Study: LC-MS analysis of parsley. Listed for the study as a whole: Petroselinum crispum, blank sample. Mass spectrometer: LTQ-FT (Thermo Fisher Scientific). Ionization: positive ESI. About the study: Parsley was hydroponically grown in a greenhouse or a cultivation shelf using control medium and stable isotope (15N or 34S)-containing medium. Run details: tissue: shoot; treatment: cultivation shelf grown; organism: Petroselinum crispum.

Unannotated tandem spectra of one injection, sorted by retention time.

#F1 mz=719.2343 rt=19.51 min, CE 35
702.4735;100.0|673.9001;22.9|659.9224;46.5|558.3886;95.2

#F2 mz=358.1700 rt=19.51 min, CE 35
317.2136;3.8|312.7618;9.0|296.0482;100.0|294.9526;47.3|293.9181;7.1|278.3133;3.8|261.3008;3.0|259.7730;31.5|226.0679;4.0|209.7656;4.5|208.8286;12.1|179.9128;7.0|151.0318;3.2|115.0746;7.8|106.0589;3.1

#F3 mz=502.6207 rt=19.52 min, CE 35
485.2246;35.6|484.4101;55.4|475.0258;14.0|435.1537;26.1|405.3670;12.7|399.2368;9.7|398.1476;69.6|397.0671;41.8|383.2522;9.8|381.9331;22.9|368.0200;100.0|367.0660;27.9|366.4247;7.9|340.1948;45.1|332.0768;16.8|314.0731;56.5|294.9872;16.2|294.2130;38.0|293.1420;17.7

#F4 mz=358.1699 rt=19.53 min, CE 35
340.6621;61.4|339.6621;8.8|295.0747;100.0|258.9182;36.6|257.9907;7.9|208.7789;13.2|178.7866;3.1|163.0005;3.1|114.9788;6.8

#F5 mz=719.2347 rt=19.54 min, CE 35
687.5193;81.3|597.8287;61.4|585.3699;100.0|481.4672;62.8|467.0424;52.7

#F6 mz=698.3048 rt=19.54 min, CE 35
680.1601;74.8|678.5034;48.9|661.9335;41.7|639.9371;49.3|618.1309;20.0|600.2648;47.4|562.9037;85.6|526.5208;100.0|462.0334;53.2|456.0258;31.0|432.0895;34.6|394.0711;17.0|350.1777;40.0|283.1209;79.9

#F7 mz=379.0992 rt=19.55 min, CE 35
373.9709;6.4|362.0619;9.6|361.2255;17.7|350.2776;5.1|336.9015;3.3|336.0642;100.0|335.0538;27.8|333.9630;27.4|333.0870;6.5|324.3295;5.1|319.9790;4.8|313.8358;9.7|302.0865;12.9|300.9948;3.4|294.2692;3.0|288.1982;3.7|283.8468;4.1|250.9475;9.3|247.0922;7.2|246.2559;5.9|244.1191;8.5|231.9089;9.7|231.0233;6.8|227.8677;4.2|218.2107;9.1|202.0643;8.7|179.0626;6.8

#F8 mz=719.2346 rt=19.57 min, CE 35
587.0405;17.1|585.0568;100.0|557.1337;39.0|552.8697;17.9|543.3620;17.1|537.0716;27.4|511.1443;40.7|458.7935;4.1|364.1680;13.2

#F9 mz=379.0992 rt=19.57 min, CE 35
363.1930;100.0|362.3050;16.9|344.9838;37.8|337.1054;5.0|335.8037;4.1|335.1721;21.9|334.2507;13.4|321.2001;6.3|318.9851;21.1|317.2242;4.2|316.1406;8.9|305.1776;4.0|290.9779;29.4|279.0354;3.3|278.0814;3.4|272.9626;5.3|263.1950;7.2|251.0051;9.6|248.9996;8.9|247.1579;22.2|245.1456;5.8|233.0974;7.0|219.0492;31.8|201.0463;39.2

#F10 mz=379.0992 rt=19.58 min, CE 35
367.9516;19.0|361.9756;32.2|361.2583;24.0|358.8138;8.9|357.1941;18.2|337.3114;4.3|335.9775;100.0|334.1209;34.8|332.9763;3.8|331.3585;3.4|319.1411;6.9|306.1165;3.4|290.1945;22.2|285.1544;6.8|284.0376;12.3|277.7540;5.0|277.0921;3.4|273.8823;7.0|273.0826;6.8|251.2238;9.5|247.7470;10.2|247.0655;18.5|241.9073;4.5|233.9916;6.7|231.9088;5.1|219.2660;4.7|203.9846;7.9|179.1387;5.3

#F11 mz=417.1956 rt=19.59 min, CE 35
408.0701;35.9|401.1750;24.7|400.4129;42.9|399.4353;100.0|398.8324;23.8|381.1144;73.6|380.2652;11.3|376.1141;12.0|371.0955;12.3|354.6873;29.2|346.0316;32.2|345.0080;42.4|339.3964;8.9|336.1419;45.7|335.0283;29.4|329.3534;12.6|324.9523;27.5|319.3061;8.8|297.3117;24.6|296.1371;96.2|289.1707;22.6|283.2680;9.8|277.2373;11.6|255.2431;46.8|236.8303;8.9|208.2464;43.4|130.8274;75.0|123.1650;78.9

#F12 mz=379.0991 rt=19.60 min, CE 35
363.0818;100.0|351.0956;4.1|345.1252;7.9|335.0912;14.1|333.8548;5.2|322.8965;3.3|321.0446;10.3|319.0479;24.3|293.2588;7.2|291.0795;22.2|274.9587;11.5|250.9493;7.9|248.8000;5.7|246.9244;5.0|219.0522;19.5|217.0402;4.3|200.9752;25.0
